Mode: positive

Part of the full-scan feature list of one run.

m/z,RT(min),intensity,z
271.114,3.22,3.9e3,-
619.342,3.22,3.7e3,-
282.903,3.23,3.3e3,-
576.320,3.23,5.3e3,-
791.431,3.23,4.8e3,-
654.384,3.23,4.6e3,2
576.074,3.23,4.5e3,2
560.969,3.23,4.4e3,3
472.920,3.23,3.8e3,-
690.397,3.24,1.4e4,2
154.005,3.24,3.6e3,-
633.539,3.24,3.4e3,-
272.933,3.25,8.5e3,-
279.096,3.25,8.3e3,-
671.842,3.25,5.1e3,2
273.955,3.25,4.9e3,-
218.974,3.25,4.1e3,-
645.590,3.25,3.6e3,-
645.339,3.25,3.5e3,2
427.884,3.26,1.8e4,3
641.321,3.26,1.6e4,2
633.840,3.26,9.0e3,2
563.809,3.26,4.4e3,2
440.529,3.26,3.4e3,3
259.203,3.26,2.1e4,1
733.390,3.26,3.6e3,-
718.026,3.27,1.1e4,3
203.063,3.27,1.0e4,-
760.145,3.27,3.6e3,-
548.513,3.27,3.5e3,-
218.151,3.28,5.6e3,-
553.538,3.28,4.7e3,-
553.779,3.28,5.8e3,2
553.528,3.28,4.6e3,2
149.045,3.28,4.0e3,-
282.907,3.28,3.5e3,-
256.171,3.28,3.3e3,-
677.330,3.30,7.6e3,2
299.111,3.30,2.3e4,1
234.150,3.30,1.4e4,-
471.942,3.30,4.5e3,3
736.387,3.30,3.5e3,2
741.707,3.31,1.0e4,3
257.979,3.31,4.2e3,-
566.273,3.31,3.8e3,-
754.690,3.31,3.7e3,-
406.654,3.31,7.0e3,-
557.309,3.31,6.3e3,-
906.006,3.32,5.3e3,-
666.857,3.32,4.8e3,2
575.990,3.32,4.2e3,-
285.131,3.32,1.3e4,-
743.396,3.32,1.0e4,3
185.115,3.33,1.7e4,-
846.070,3.33,1.5e4,-
743.388,3.33,8.7e3,3
237.002,3.33,4.9e3,-
830.843,3.33,4.6e3,-
591.981,3.33,4.0e3,3
800.906,3.33,3.4e3,2
769.154,3.33,2.2e4,-
705.144,3.33,2.1e4,-
769.339,3.33,1.9e4,-
705.310,3.33,1.6e4,-
769.525,3.33,9.8e3,-
705.479,3.33,9.4e3,-
279.092,3.33,8.0e3,-
766.783,3.33,7.9e3,-
714.648,3.33,6.1e3,-
857.372,3.33,4.9e3,-
273.955,3.33,4.8e3,-
714.809,3.33,4.4e3,-
769.708,3.33,3.8e3,-
247.083,3.33,3.3e3,-
333.136,3.33,3.2e3,-
845.966,3.34,1.5e4,-
846.169,3.34,1.2e4,-
846.367,3.34,6.5e3,-
689.016,3.34,5.9e3,3
627.313,3.34,5.7e3,-
270.107,3.34,1.8e4,-
846.270,3.34,1.0e4,-
240.150,3.35,2.0e4,-
370.507,3.36,1.2e4,3
846.480,3.36,5.1e3,-
547.268,3.36,4.0e3,2
939.960,3.36,1.5e4,-
555.251,3.36,7.9e3,2
939.746,3.36,7.7e3,-
490.279,3.36,5.4e3,2
639.694,3.36,5.4e3,-
594.300,3.36,4.8e3,2
639.028,3.37,1.0e4,-
594.547,3.37,5.6e3,-
940.402,3.37,4.8e3,-
998.684,3.37,1.2e4,-
942.395,3.37,9.6e3,2
692.812,3.37,5.3e3,2
712.300,3.37,4.0e3,-
257.979,3.37,3.9e3,-
940.299,3.38,6.7e3,-
999.057,3.38,5.8e3,-
474.858,3.38,3.4e3,-
694.409,3.38,7.3e3,2
273.951,3.38,4.3e3,-
272.936,3.39,8.5e3,-
830.666,3.39,6.0e3,-
470.253,3.39,3.4e3,3
604.031,3.39,3.4e3,2
274.202,3.39,3.4e3,-
922.619,3.39,4.6e3,-
922.508,3.39,4.3e3,-
604.281,3.39,3.6e3,2
655.342,3.41,5.4e3,-
427.676,3.41,4.3e3,-
268.087,3.41,3.9e3,-
584.348,3.41,6.2e3,-
584.690,3.41,6.1e3,3
991.443,3.41,3.6e3,-
654.345,3.42,5.9e3,-
237.002,3.42,4.8e3,-
653.944,3.42,3.5e3,-
654.139,3.42,5.8e3,-
545.288,3.42,3.8e3,3
721.382,3.42,3.7e3,-
203.063,3.43,1.4e4,1
830.664,3.43,3.9e3,-
654.540,3.43,3.7e3,-
805.381,3.43,7.0e3,-
805.592,3.43,5.9e3,-
805.185,3.43,5.6e3,-
805.787,3.43,4.6e3,-
637.866,3.44,2.3e4,2
272.933,3.45,8.4e3,-
574.532,3.45,4.2e3,-
765.372,3.45,3.3e3,3
574.780,3.45,3.3e3,-
638.015,3.46,7.8e3,1
592.256,3.47,3.8e3,-
584.269,3.47,3.4e3,-
573.276,3.47,5.3e3,2
199.188,3.47,4.8e3,-
304.248,3.48,9.5e3,1
229.142,3.48,5.5e3,-
719.396,3.48,4.1e3,3
262.073,3.49,5.7e3,-
273.955,3.49,4.6e3,-
268.090,3.49,3.6e3,-
474.925,3.50,8.3e3,3
801.903,3.50,4.4e3,2
257.975,3.50,4.1e3,-
802.153,3.50,4.0e3,-
331.209,3.50,8.6e3,1
98.985,3.51,5.1e3,-
282.903,3.51,3.7e3,-
316.053,3.52,1.6e4,-
188.918,3.52,1.3e4,-
216.951,3.52,3.4e3,-
90.526,3.52,4.4e3,-
733.582,3.52,4.0e3,-
827.854,3.52,3.4e3,-
551.315,3.53,3.9e3,-
171.149,3.54,1.9e4,1
712.377,3.54,5.6e3,-
712.052,3.54,4.8e3,-
811.408,3.54,4.5e3,2
209.099,3.55,6.0e3,-
712.711,3.55,3.3e3,-
848.216,3.55,3.7e3,-
689.886,3.56,5.9e3,2
678.773,3.56,5.1e3,-
678.574,3.56,4.8e3,-
847.971,3.56,4.4e3,2
648.766,3.56,6.5e3,2
594.291,3.56,3.6e3,2
112.978,3.57,1.5e4,-
779.402,3.57,9.1e3,3
594.549,3.57,4.1e3,-
282.907,3.58,3.5e3,-
720.308,3.58,3.3e3,-
255.945,3.59,1.3e4,-
257.979,3.59,4.3e3,-
706.870,3.60,6.0e3,1
714.857,3.60,6.0e3,2
256.954,3.60,3.4e3,-
476.907,3.60,9.0e3,3
613.344,3.60,4.9e3,2
695.879,3.61,1.2e4,2
236.168,3.61,5.7e3,-
104.009,3.61,3.7e3,-
273.951,3.61,4.5e3,-
149.060,3.62,1.5e4,1
236.999,3.62,5.7e3,-
295.047,3.62,5.2e3,-
218.974,3.62,4.1e3,-
430.333,3.62,3.9e3,-
656.061,3.63,8.3e3,2
525.053,3.63,7.4e3,-
525.250,3.63,5.8e3,-
524.850,3.63,4.4e3,-
861.426,3.63,1.3e4,3
279.096,3.63,7.6e3,-
655.806,3.63,6.9e3,2
312.153,3.63,5.3e3,-
736.153,3.64,1.5e4,2
745.880,3.64,5.5e3,2
596.907,3.64,4.8e3,-
746.145,3.64,4.1e3,-
456.189,3.64,3.8e3,-
789.179,3.65,3.6e3,-
272.933,3.66,8.7e3,-
279.092,3.66,8.3e3,-
282.907,3.66,3.7e3,-
237.002,3.67,5.8e3,-
884.478,3.68,6.4e3,-
737.742,3.68,5.5e3,-
737.398,3.68,9.1e3,-
884.683,3.68,7.8e3,-
884.875,3.68,7.8e3,-
885.087,3.68,4.8e3,-
736.704,3.68,3.5e3,-
737.233,3.69,6.8e3,3
257.975,3.69,4.3e3,-
73.532,3.69,3.5e3,-
218.151,3.70,5.6e3,-
857.460,3.72,1.0e4,3
653.083,3.72,5.3e3,2
643.604,3.72,4.9e3,-
652.833,3.72,4.0e3,2
814.836,3.72,3.5e3,-
272.936,3.73,8.7e3,-
595.349,3.73,6.3e3,-
126.990,3.73,4.9e3,-
218.974,3.74,4.2e3,-
257.975,3.74,4.1e3,-
771.370,3.75,5.6e3,2
165.046,3.75,6.6e3,-
326.086,3.76,4.9e3,-
167.550,3.77,4.7e3,-
761.746,3.77,6.2e3,3
914.495,3.77,4.8e3,-
914.095,3.78,8.5e3,-
914.294,3.78,6.9e3,-
236.999,3.78,5.3e3,-
913.896,3.78,4.9e3,-
762.245,3.78,4.8e3,-
646.817,3.78,4.1e3,-
861.754,3.78,3.6e3,3
929.492,3.78,3.8e3,-
862.414,3.78,3.3e3,3
385.147,3.79,1.5e4,1
204.175,3.81,5.1e3,-
844.043,3.82,3.7e3,-
844.249,3.82,3.6e3,-
363.215,3.82,3.5e3,-
871.971,3.83,7.6e3,2
872.225,3.83,7.3e3,-
676.797,3.83,4.7e3,2
440.262,3.83,3.4e3,-
218.151,3.83,5.3e3,-
177.955,3.83,4.9e3,-
315.175,3.83,4.2e3,-
282.907,3.83,3.3e3,-
273.951,3.84,4.2e3,-
219.899,3.84,3.3e3,-
255.010,3.85,3.4e3,-
389.251,3.85,3.3e3,-
361.200,3.86,5.6e3,-
785.045,3.86,4.2e3,-
648.846,3.86,4.4e3,2
648.681,3.86,3.4e3,3
272.936,3.89,7.4e3,-
838.567,3.89,3.3e3,-
822.449,3.90,3.3e3,-
786.419,3.91,4.0e3,-
786.434,3.91,3.3e3,-
399.179,3.93,6.6e3,-
689.567,3.94,4.3e3,-
218.151,3.95,4.0e3,-
883.729,3.96,3.9e3,-
942.231,3.97,8.5e3,-
831.446,3.97,5.3e3,-
946.557,3.97,5.0e3,-
890.827,3.97,1.1e4,-
757.303,3.98,1.3e4,-
721.295,3.98,1.2e4,-
841.446,3.98,9.8e3,-
658.704,3.98,6.7e3,-
236.999,3.98,4.6e3,-
891.115,3.99,4.4e3,-
237.002,4.00,4.5e3,-
688.780,4.01,3.7e3,-
188.919,4.01,1.3e4,-
273.951,4.01,5.0e3,-
934.258,4.02,3.5e3,-
272.933,4.03,5.8e3,-
657.233,4.04,3.6e3,-
414.335,4.04,4.5e3,-
788.624,4.06,3.3e3,-
846.951,4.07,5.8e3,2
272.933,4.07,5.7e3,-
847.115,4.07,4.9e3,-
237.002,4.07,4.5e3,-
841.335,4.09,4.2e3,-
757.456,4.10,3.5e3,-
512.196,4.12,5.2e3,-
296.116,4.13,7.2e3,-
366.139,4.13,5.6e3,-
299.110,4.13,5.5e3,-
934.154,4.13,3.6e3,-
218.151,4.13,3.5e3,-
841.446,4.14,3.5e3,-
741.256,4.14,3.4e3,-
657.231,4.15,3.4e3,-
988.654,4.17,4.6e3,-
237.002,4.17,4.6e3,-
375.232,4.17,4.5e3,-
368.240,4.18,3.3e3,-
213.145,4.20,8.3e3,-
357.137,4.21,4.3e3,-
487.151,4.21,4.1e3,-
261.110,4.22,5.5e3,-
257.979,4.22,3.3e3,-
266.170,4.23,6.5e3,-
226.178,4.23,4.7e3,-
237.002,4.24,4.4e3,-
218.151,4.25,4.5e3,-
126.995,4.25,4.1e3,-
356.073,4.26,3.4e3,-
786.271,4.26,3.3e3,-
290.075,4.27,8.6e3,-
236.999,4.27,4.9e3,-
292.073,4.27,4.0e3,-
272.936,4.27,6.8e3,-
851.782,4.27,4.3e3,-
217.578,4.28,4.3e3,-
202.216,4.28,8.2e3,-
353.229,4.31,7.7e3,1
369.191,4.31,4.0e3,-
262.239,4.34,1.3e4,1
199.183,4.35,1.0e4,-
272.933,4.35,7.5e3,-
400.358,4.36,6.9e3,-
126.991,4.36,4.8e3,-
282.907,4.36,3.4e3,-
115.961,4.38,3.9e3,-
245.135,4.39,3.9e3,-
272.936,4.39,7.6e3,-
163.075,4.39,3.9e3,-
218.974,4.41,3.8e3,-
181.085,4.42,3.7e3,-
218.151,4.44,5.1e3,-
255.010,4.44,3.5e3,-
219.899,4.46,4.3e3,-
126.990,4.49,5.0e3,-
657.231,4.49,4.6e3,-
192.138,4.51,3.3e3,-
316.055,4.51,1.4e4,-
188.918,4.51,1.3e4,-
318.875,4.51,1.1e4,-
231.907,4.51,8.8e3,-
218.148,4.52,5.4e3,-
353.144,4.52,3.4e3,-
255.942,4.53,1.1e4,-
181.122,4.53,4.1e3,-
219.899,4.54,3.8e3,-
90.507,4.54,4.0e3,-
272.933,4.55,7.5e3,-
273.951,4.55,3.3e3,-
557.218,4.56,9.7e3,1
104.009,4.57,3.4e3,-
257.975,4.58,3.4e3,-
272.936,4.59,8.3e3,-
287.170,4.60,6.9e3,-
367.137,4.62,6.0e3,-
256.954,4.62,3.4e3,-
250.177,4.65,1.2e4,-
279.089,4.65,9.0e3,-
790.552,4.65,3.4e3,-
273.951,4.65,3.6e3,-
255.942,4.66,1.1e4,-
261.110,4.66,3.8e3,-
301.073,4.67,4.6e3,-
219.896,4.68,3.8e3,-
104.008,4.69,3.3e3,-
271.188,4.70,1.0e4,-
255.942,4.70,1.1e4,-
218.151,4.70,5.1e3,-
247.176,4.72,4.4e3,-
292.150,4.74,1.8e4,-
236.999,4.75,5.7e3,-
167.549,4.76,3.8e3,-
218.974,4.76,3.3e3,-
273.955,4.76,3.2e3,-
359.291,4.77,4.9e3,-
147.035,4.77,4.7e3,-
255.942,4.79,1.1e4,-
282.907,4.79,3.7e3,-
255.945,4.80,1.2e4,-
218.148,4.81,5.2e3,-
